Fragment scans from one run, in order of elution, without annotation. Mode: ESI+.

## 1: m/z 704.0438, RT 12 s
peak 143.0557 0.04, peak 304.8900 0.05, peak 456.9237 0.04, peak 622.0186 0.03, peak 623.0216 0.03, peak 631.4656 0.03, peak 642.7558 0.03, peak 644.0107 1.00, peak 645.0153 0.15, peak 646.0214 0.03.

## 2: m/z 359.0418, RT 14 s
peak 191.0358 0.04, peak 199.9904 0.14, peak 204.0203 0.05, peak 226.0048 0.05, peak 232.8903 0.04, peak 255.0316 0.06, peak 269.0457 0.19, peak 287.0641 0.04, peak 315.0537 0.07, peak 359.0431 1.00.

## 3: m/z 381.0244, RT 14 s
peak 80.9480 0.23, peak 82.9453 0.10, peak 196.8625 0.14, peak 199.9913 0.07, peak 203.0523 1.00, peak 206.8905 0.08, peak 207.0129 0.09, peak 214.8970 0.08, peak 221.0621 0.08, peak 381.0267 0.31.

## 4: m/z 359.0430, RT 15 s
peak 96.9210 0.04, peak 191.0745 0.02, peak 199.9886 0.03, peak 204.0225 0.08, peak 269.0465 0.21, peak 287.0593 0.08, peak 301.0373 0.06, peak 315.0531 0.03, peak 337.0662 0.02, peak 359.0418 1.00.

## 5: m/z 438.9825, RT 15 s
peak 80.9479 0.21, peak 82.9446 0.07, peak 196.8602 0.10, peak 198.8620 0.07, peak 203.0547 0.08, peak 255.0249 0.07, peak 256.8205 0.15, peak 261.0100 0.11, peak 381.0193 0.20, peak 403.0061 1.00.

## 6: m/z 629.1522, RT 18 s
peak 279.0568 0.02, peak 315.0772 0.14, peak 337.0601 1.00, peak 338.0616 0.11, peak 629.1577 0.08.

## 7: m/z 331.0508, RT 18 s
peak 127.9999 0.06, peak 181.0636 0.06, peak 207.0415 0.07, peak 225.0533 0.13, peak 243.0635 0.23, peak 261.0843 0.06, peak 269.0427 0.07, peak 287.0548 0.26, peak 305.0674 0.12, peak 331.0505 1.00.

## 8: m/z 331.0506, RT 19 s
peak 128.0007 0.06, peak 199.0730 0.09, peak 203.0497 0.07, peak 225.0517 0.10, peak 243.0627 0.08, peak 244.0642 0.06, peak 269.0437 0.07, peak 287.0523 0.11, peak 305.0606 0.21, peak 331.0494 1.00.

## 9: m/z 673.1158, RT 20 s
peak 315.0770 0.45, peak 316.0803 0.07, peak 317.0827 0.06, peak 337.0599 0.54, peak 338.0618 0.07, peak 359.0427 0.06, peak 381.0242 0.35, peak 382.0266 0.05, peak 418.9822 0.05, peak 673.1184 1.00.

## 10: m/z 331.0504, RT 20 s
peak 157.0619 0.06, peak 203.0521 0.08, peak 207.0491 0.06, peak 210.9464 0.08, peak 210.9837 0.07, peak 225.0511 0.15, peak 261.0747 0.19, peak 287.0550 0.25, peak 306.0662 0.08, peak 331.0521 1.00.

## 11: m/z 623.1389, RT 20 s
peak 287.0526 0.16, peak 305.0582 0.13, peak 315.0753 0.18, peak 331.0487 1.00, peak 331.9492 0.12, peak 332.0569 0.20, peak 337.0645 0.12, peak 477.9843 0.21, peak 540.0042 0.35, peak 558.0142 0.24.

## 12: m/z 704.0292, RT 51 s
peak 256.9165 0.06, peak 363.0300 0.05, peak 378.8549 0.05, peak 400.8168 0.05, peak 401.0612 0.05, peak 412.9863 0.05, peak 468.8303 0.05, peak 521.9118 0.05, peak 644.0088 1.00, peak 645.0208 0.37.

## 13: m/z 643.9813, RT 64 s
peak 224.0218 0.87, peak 262.9134 0.85, peak 264.8515 0.44, peak 337.0704 0.46, peak 352.9907 0.82, peak 462.8376 0.77, peak 501.0533 0.51, peak 504.8875 1.00, peak 516.9188 0.85, peak 582.7714 0.41.

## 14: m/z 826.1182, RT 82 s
peak 188.0676 0.26, peak 205.0973 0.31, peak 206.1049 0.09, peak 379.9127 0.09, peak 393.9637 0.09, peak 518.1211 0.09, peak 540.4150 0.11, peak 622.0317 1.00, peak 623.0343 0.38, peak 736.7900 0.10.

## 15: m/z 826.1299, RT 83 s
peak 83.0242 0.10, peak 188.0697 0.13, peak 205.0966 0.27, peak 249.0574 0.09, peak 455.9848 0.08, peak 621.9711 0.13, peak 622.0318 1.00, peak 623.0417 0.29, peak 644.0132 0.10, peak 685.3051 0.09.

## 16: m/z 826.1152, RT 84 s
peak 134.9971 0.06, peak 146.0579 0.12, peak 188.0668 0.24, peak 189.0688 0.07, peak 205.0895 0.22, peak 345.4290 0.07, peak 622.0268 1.00, peak 623.0325 0.19, peak 624.0259 0.10, peak 685.0215 0.07.

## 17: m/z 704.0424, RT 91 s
peak 83.0249 0.07, peak 174.9556 0.04, peak 457.9963 0.04, peak 538.8275 0.04, peak 593.1123 0.05, peak 637.8658 0.05, peak 644.0126 1.00, peak 645.0174 0.19, peak 646.0015 0.04, peak 646.9905 0.04.

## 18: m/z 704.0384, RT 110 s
peak 219.1137 0.08, peak 227.9494 0.08, peak 343.9585 0.10, peak 352.9455 0.10, peak 573.9943 0.09, peak 602.0448 0.08, peak 612.5867 0.09, peak 644.0078 1.00, peak 645.0074 0.25, peak 690.5522 0.10.

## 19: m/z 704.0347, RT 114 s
peak 80.9503 0.06, peak 83.0202 0.04, peak 84.0843 0.07, peak 314.0067 0.06, peak 432.9056 0.07, peak 573.9485 0.04, peak 603.9438 0.07, peak 644.0128 1.00, peak 645.0197 0.24, peak 646.0010 0.11.

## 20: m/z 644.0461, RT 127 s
peak 254.9375 0.70, peak 318.0211 0.68, peak 425.9393 0.55, peak 461.9652 0.57, peak 478.9262 0.43, peak 512.0215 0.95, peak 528.7808 0.57, peak 543.5155 0.73, peak 584.7010 0.52, peak 616.9814 1.00.

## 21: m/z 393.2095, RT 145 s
peak 286.8552 0.08, peak 290.9274 0.05, peak 347.9474 0.14, peak 348.0616 0.06, peak 350.1472 0.08, peak 354.9627 0.06, peak 362.6585 0.11, peak 379.0352 0.16, peak 393.2068 1.00.

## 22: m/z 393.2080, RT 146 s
peak 98.9610 0.09, peak 159.9619 0.07, peak 294.9205 0.09, peak 306.9586 0.10, peak 307.0099 0.07, peak 333.9740 0.07, peak 334.9720 0.06, peak 348.0100 0.08, peak 365.0552 0.09, peak 393.2086 1.00.

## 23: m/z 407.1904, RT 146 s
peak 116.0709 0.08, peak 214.1897 0.09, peak 244.9251 0.10, peak 288.1812 0.07, peak 306.9300 0.07, peak 334.1836 0.08, peak 349.1836 0.13, peak 350.4352 0.09, peak 392.1874 0.08, peak 407.1851 1.00.

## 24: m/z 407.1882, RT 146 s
peak 86.0956 0.07, peak 159.0933 0.11, peak 232.9816 0.05, peak 271.1715 0.07, peak 288.2023 0.06, peak 292.0140 0.08, peak 357.1298 0.05, peak 387.0425 0.07, peak 405.0961 0.05, peak 407.1852 1.00.

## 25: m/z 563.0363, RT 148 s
peak 201.9498 0.07, peak 293.0127 1.00, peak 294.0141 0.15, peak 295.0077 0.15, peak 314.9962 0.09, peak 318.1753 0.06, peak 344.9988 0.06, peak 364.9690 0.06, peak 444.9538 0.06, peak 561.2719 0.09.

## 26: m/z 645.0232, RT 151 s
peak 261.0816 0.70, peak 286.1349 0.68, peak 440.8046 0.73, peak 469.8541 0.89, peak 523.0540 0.86, peak 528.8370 0.95, peak 552.9364 0.78, peak 563.1801 0.84, peak 602.0292 1.00, peak 617.8312 0.92.

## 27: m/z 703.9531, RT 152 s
peak 83.0214 0.10, peak 204.0841 0.14, peak 274.0903 0.20, peak 292.1035 0.14, peak 519.7878 0.08, peak 606.9656 0.08, peak 643.0335 0.08, peak 644.0115 1.00, peak 645.0110 0.15, peak 646.0102 0.12.

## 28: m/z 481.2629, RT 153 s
peak 218.9397 0.07, peak 343.9072 0.09, peak 348.9846 0.11, peak 363.0429 0.10, peak 395.0929 0.08, peak 400.9329 0.08, peak 438.2223 0.11, peak 456.9166 0.10, peak 478.3191 0.07, peak 481.2598 1.00.

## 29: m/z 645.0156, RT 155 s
peak 271.0249 0.93, peak 315.0022 0.83, peak 331.1768 0.66, peak 331.8440 0.78, peak 332.9673 0.93, peak 342.9832 0.73, peak 404.7828 1.00, peak 445.8790 0.66, peak 608.0060 0.78, peak 645.0095 0.73.

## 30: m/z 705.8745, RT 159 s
peak 201.1221 0.18, peak 229.1089 0.16, peak 310.8767 0.12, peak 470.2642 0.13, peak 556.3354 0.14, peak 643.9589 0.25, peak 644.0148 1.00, peak 645.0165 0.32, peak 688.6126 0.15, peak 703.9008 0.26.

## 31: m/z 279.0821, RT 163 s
peak 120.0803 0.04, peak 247.1261 0.05, peak 249.0454 0.03, peak 253.1077 0.04, peak 261.0762 0.13, peak 262.0800 0.06, peak 279.0807 1.00.

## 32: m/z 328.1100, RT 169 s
peak 141.0156 0.04, peak 150.0906 0.05, peak 163.0823 0.05, peak 211.0424 0.04, peak 239.1113 0.03, peak 269.1333 0.05, peak 295.1252 0.11, peak 313.0866 0.10, peak 326.0890 0.04, peak 328.1117 1.00.

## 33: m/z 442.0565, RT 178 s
peak 90.9753 0.11, peak 149.0706 0.09, peak 150.0889 0.11, peak 182.0619 1.00, peak 282.1186 0.20, peak 303.1288 0.11, peak 340.8907 0.09, peak 344.9596 0.09, peak 364.9430 0.09, peak 380.9635 0.10.

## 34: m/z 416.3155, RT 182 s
peak 235.0082 0.09, peak 255.1591 0.09, peak 256.1131 0.09, peak 284.1185 0.10, peak 288.1376 0.08, peak 299.1004 0.09, peak 299.1375 0.48, peak 314.9311 0.14, peak 360.9395 0.08, peak 416.3148 1.00.

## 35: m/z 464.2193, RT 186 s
peak 165.9915 0.13, peak 191.0406 0.11, peak 209.1095 0.14, peak 271.2141 0.10, peak 287.1400 0.10, peak 297.1258 0.16, peak 377.0017 0.10, peak 421.2053 0.10, peak 447.2362 0.18, peak 464.2153 1.00.

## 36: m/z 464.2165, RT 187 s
peak 228.1596 0.11, peak 258.9490 0.14, peak 289.2099 0.19, peak 297.1230 0.24, peak 298.1070 0.12, peak 343.9472 0.11, peak 349.1842 0.10, peak 355.0551 0.11, peak 357.9518 0.10, peak 464.2167 1.00.

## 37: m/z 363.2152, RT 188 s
peak 120.0796 0.14, peak 149.0721 0.17, peak 151.0983 0.16, peak 166.0883 0.24, peak 168.0986 0.41, peak 195.0209 0.26, peak 266.1577 0.16, peak 298.1537 0.16, peak 327.2005 0.20, peak 363.2148 1.00.

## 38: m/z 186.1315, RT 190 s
peak 75.0272 0.09, peak 83.0926 0.14, peak 93.0385 0.09, peak 127.0945 0.39, peak 145.1008 0.17, peak 146.1040 0.09, peak 153.0402 0.10, peak 163.1129 1.00, peak 181.1227 0.30, peak 186.1329 0.10.

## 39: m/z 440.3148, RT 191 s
peak 194.0856 0.08, peak 207.0195 0.11, peak 255.2141 0.08, peak 272.9989 0.07, peak 275.0592 0.11, peak 286.1853 0.11, peak 321.8995 0.07, peak 353.0735 0.07, peak 358.9521 0.09, peak 440.3158 1.00.

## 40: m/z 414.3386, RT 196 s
peak 124.0093 0.08, peak 206.2020 0.09, peak 224.1668 0.10, peak 236.9290 0.08, peak 259.8788 0.09, peak 320.9482 0.11, peak 360.8238 0.09, peak 363.8793 0.08, peak 410.0835 0.11, peak 414.3342 1.00.

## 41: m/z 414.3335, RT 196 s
peak 136.0065 0.09, peak 199.0022 0.09, peak 232.0195 0.08, peak 256.9958 0.07, peak 290.0016 0.10, peak 306.9395 0.08, peak 341.0880 0.07, peak 356.8420 0.09, peak 389.0352 0.09, peak 414.3391 1.00.

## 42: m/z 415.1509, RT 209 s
peak 90.9736 0.07, peak 126.0215 0.07, peak 142.9380 1.00, peak 255.2107 0.08, peak 322.8582 0.06, peak 337.0095 0.07, peak 354.1755 0.07, peak 354.2551 0.07, peak 385.0061 0.06, peak 415.1502 0.23.

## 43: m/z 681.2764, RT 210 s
peak 254.1392 0.14, peak 299.1360 0.87, peak 300.1365 0.12, peak 362.8732 0.18, peak 429.1644 1.00, peak 430.1704 0.12, peak 581.0434 0.11, peak 649.2443 0.18, peak 650.2476 0.21, peak 681.2733 0.18.

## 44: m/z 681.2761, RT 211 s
peak 299.1370 1.00, peak 300.1454 0.10, peak 411.1520 0.11, peak 426.8722 0.10, peak 429.1633 0.73, peak 430.1651 0.41, peak 531.2112 0.10, peak 562.8265 0.09, peak 644.0138 0.10, peak 650.2634 0.10.

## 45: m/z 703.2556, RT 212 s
peak 272.9392 0.09, peak 337.1042 0.09, peak 405.0168 0.08, peak 451.1547 0.10, peak 552.1865 0.08, peak 553.9125 0.08, peak 613.1664 0.08, peak 644.0099 1.00, peak 645.0144 0.18, peak 688.8684 0.08.

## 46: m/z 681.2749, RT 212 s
peak 89.0607 0.12, peak 232.9657 0.12, peak 299.1349 1.00, peak 300.1468 0.16, peak 369.1408 0.20, peak 429.1683 0.53, peak 430.1860 0.11, peak 529.2046 0.12, peak 574.9700 0.12, peak 681.2833 0.12.

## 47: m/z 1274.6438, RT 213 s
peak 230.1080 0.24, peak 358.1705 0.25, peak 462.2115 0.28, peak 941.2462 0.30, peak 1150.9095 0.29, peak 1195.2662 0.24, peak 1223.5256 0.23, peak 1223.8949 0.29, peak 1273.1331 0.31, peak 1274.6356 1.00.

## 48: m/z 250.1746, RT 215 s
peak 182.9105 0.03, peak 231.9732 0.03, peak 250.1762 1.00.

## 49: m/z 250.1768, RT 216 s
peak 131.0437 0.03, peak 235.0990 0.05, peak 250.1775 1.00.

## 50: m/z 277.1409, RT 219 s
peak 80.9476 0.09, peak 173.1294 0.11, peak 212.8696 0.17, peak 221.0434 0.12, peak 230.9495 0.16, peak 232.8729 0.11, peak 233.0638 0.18, peak 275.2776 0.05, peak 277.1406 1.00.

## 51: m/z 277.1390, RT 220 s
peak 84.9576 0.05, peak 199.2296 0.06, peak 223.0926 0.05, peak 229.9964 0.09, peak 256.0799 0.05, peak 275.2754 0.23, peak 277.1411 1.00.

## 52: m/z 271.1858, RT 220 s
peak 144.9915 0.05, peak 179.1772 0.08, peak 185.0006 0.08, peak 195.1297 0.05, peak 224.9176 0.04, peak 228.9767 0.08, peak 253.1868 0.08, peak 255.1623 0.06, peak 269.1340 0.05, peak 271.1882 1.00.

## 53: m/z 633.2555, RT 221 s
peak 178.0050 0.09, peak 190.0819 0.15, peak 285.1041 0.11, peak 299.1391 0.30, peak 341.1158 0.09, peak 427.1493 0.09, peak 457.1907 0.09, peak 519.0079 0.09, peak 631.2207 0.08, peak 633.2548 1.00.

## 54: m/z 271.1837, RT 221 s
peak 124.0469 0.23, peak 199.1032 0.14, peak 219.0507 0.16, peak 235.1655 0.14, peak 256.2671 0.31, peak 271.1868 1.00.

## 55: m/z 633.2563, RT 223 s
peak 205.0935 0.11, peak 271.1395 0.11, peak 299.1363 0.45, peak 315.1303 0.09, peak 327.1369 0.16, peak 427.1479 0.14, peak 429.1397 0.10, peak 459.3414 0.11, peak 516.2325 0.08, peak 633.2531 1.00.

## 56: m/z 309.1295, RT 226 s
peak 157.0996 0.10, peak 208.1463 0.12, peak 211.0149 0.07, peak 249.1440 0.12, peak 284.9327 0.07, peak 309.1306 1.00.

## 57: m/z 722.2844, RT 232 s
peak 272.1108 0.15, peak 299.1346 1.00, peak 300.1447 0.11, peak 301.1392 0.12, peak 327.1460 0.14, peak 418.1404 0.58, peak 479.0947 0.11, peak 700.1259 0.14, peak 704.2675 0.17, peak 706.2890 0.13.

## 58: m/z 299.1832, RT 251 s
peak 109.0968 0.05, peak 121.1000 0.05, peak 189.0541 0.05, peak 240.1964 0.03, peak 253.1844 0.10, peak 254.1800 0.05, peak 258.1412 0.04, peak 269.0021 0.04, peak 280.9372 0.05, peak 299.1820 1.00.

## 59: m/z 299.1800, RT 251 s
peak 110.0068 0.08, peak 150.0908 0.11, peak 163.0542 0.09, peak 208.1627 0.06, peak 216.9425 0.05, peak 216.9709 0.05, peak 223.1688 0.07, peak 257.1270 0.04, peak 275.2620 0.09, peak 299.1839 1.00.

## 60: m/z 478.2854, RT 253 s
peak 155.0090 0.14, peak 216.0629 0.10, peak 306.2745 0.22, peak 337.2710 1.00, peak 337.3331 0.06, peak 338.2776 0.30, peak 460.2467 0.06, peak 460.2838 0.11, peak 461.2829 0.09, peak 478.2923 0.56.

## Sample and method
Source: Homo sapiens
Acquired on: maXis
Preparation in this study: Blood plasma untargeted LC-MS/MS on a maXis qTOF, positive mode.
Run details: treatment: probe drugs (omeprazole, dextromethorphan, caffeine, midazolam); time: 300 min after dosing; clinical group: before antibiotics; method: LC-MS/MS positive mode maXis; material: blood plasma
Title: INN - Drug Metabolism Blood
